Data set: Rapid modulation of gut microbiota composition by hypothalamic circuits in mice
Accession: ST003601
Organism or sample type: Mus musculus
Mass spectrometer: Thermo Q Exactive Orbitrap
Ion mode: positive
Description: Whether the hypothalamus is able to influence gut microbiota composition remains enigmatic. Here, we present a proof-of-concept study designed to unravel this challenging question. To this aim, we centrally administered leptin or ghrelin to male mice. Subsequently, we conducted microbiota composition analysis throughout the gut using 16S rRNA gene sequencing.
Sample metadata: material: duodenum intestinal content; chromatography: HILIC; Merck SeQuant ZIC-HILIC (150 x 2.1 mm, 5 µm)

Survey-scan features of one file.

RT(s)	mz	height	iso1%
809	182.0303	5.7e4	-
809	132.0613	5.3e4	-
813	266.1597	8.1e5	-
813	308.0902	6.7e5	-
813	83.0580	4.2e5	-
813	187.1442	1.7e5	-
813	176.1071	1.2e5	-
813	71.0709	7.5e4	-
813	74.0713	6.2e4	-
816	138.1026	7.4e5	11
816	515.3552	4.6e5	-
816	373.2553	1.6e5	-
816	190.1437	8.4e4	-
819	387.2711	1.8e6	18
819	132.0768	1.1e6	-
819	123.0553	9.8e5	-
819	163.0713	8.3e5	-
819	79.9898	7.6e5	-
819	368.2289	5.5e5	-
819	545.3290	2.6e5	-
819	169.0971	2.5e5	-
819	264.1184	1.8e5	-
819	132.1073	1.5e5	-
819	366.2132	1.0e5	-
819	532.3176	9.9e4	-
819	206.1023	4.1e4	-
819	146.0601	3.9e4	-
822	275.1347	1.4e6	-
822	456.3178	6.3e5	26
822	359.2650	4.6e5	-
822	625.1149	1.2e5	-
822	542.0685	1.1e5	-
822	182.0924	8.0e4	-
822	556.3087	6.8e4	-
822	533.3249	6.6e4	-
822	642.3514	6.1e4	-
822	458.3084	6.0e4	-
825	220.0927	4.3e5	-
825	517.3344	1.9e5	-
825	868.4417	1.6e5	-
825	513.3393	9.8e4	-
825	500.2459	9.3e4	-
825	324.0586	5.3e4	-
829	437.2505	1.7e6	21
829	261.1191	4.9e5	-
829	219.1289	2.6e5	-
829	430.3023	1.4e5	-
829	372.2239	7.6e4	-
829	204.0867	6.0e4	-
829	613.3434	5.9e4	-
829	228.6627	5.3e4	-
829	100.0393	5.0e4	-
829	487.3234	4.3e4	-
829	321.1400	4.1e4	-
832	74.0965	1.5e6	-
832	374.1819	7.3e5	-
832	684.2553	3.0e5	33
832	329.1929	1.5e5	-
832	416.2863	1.5e5	-
832	291.1295	1.3e5	-
832	451.2661	1.2e5	-
832	702.3929	1.0e5	-
832	689.2103	9.5e4	-
832	419.2400	9.2e4	-
832	474.2918	7.4e4	-
832	352.2016	7.1e4	-
832	233.1066	6.7e4	-
832	222.1488	5.1e4	-
832	197.1285	5.0e4	-
832	256.1752	4.5e4	-
835	190.0822	2.5e5	-
835	167.0814	4.5e4	-
838	193.0819	1.5e6	-
838	234.1083	1.0e6	-
838	345.2493	6.9e5	17
838	303.1448	4.1e5	-
838	245.1858	3.4e5	-
838	294.1292	2.8e5	-
838	560.3190	1.6e5	-
838	114.0729	1.1e5	-
838	371.2650	8.9e4	-
838	501.3390	7.2e4	-
838	496.2875	7.2e4	-
838	213.1233	5.1e4	-
838	455.2608	4.3e4	-
838	158.9641	3.8e4	-
841	136.0482	4.6e5	-
841	340.1976	4.3e5	-
841	114.0629	3.7e5	-
841	302.2183	3.4e5	-
841	425.2504	2.9e5	-
841	351.7001	2.1e5	-
841	411.2348	1.7e5	-
841	360.1663	1.7e5	-
841	107.9669	1.4e5	-
841	180.1362	1.2e5	-
841	142.0264	1.0e5	-
841	173.0784	1.0e5	-
841	90.9767	9.3e4	-
841	148.9935	6.2e4	-
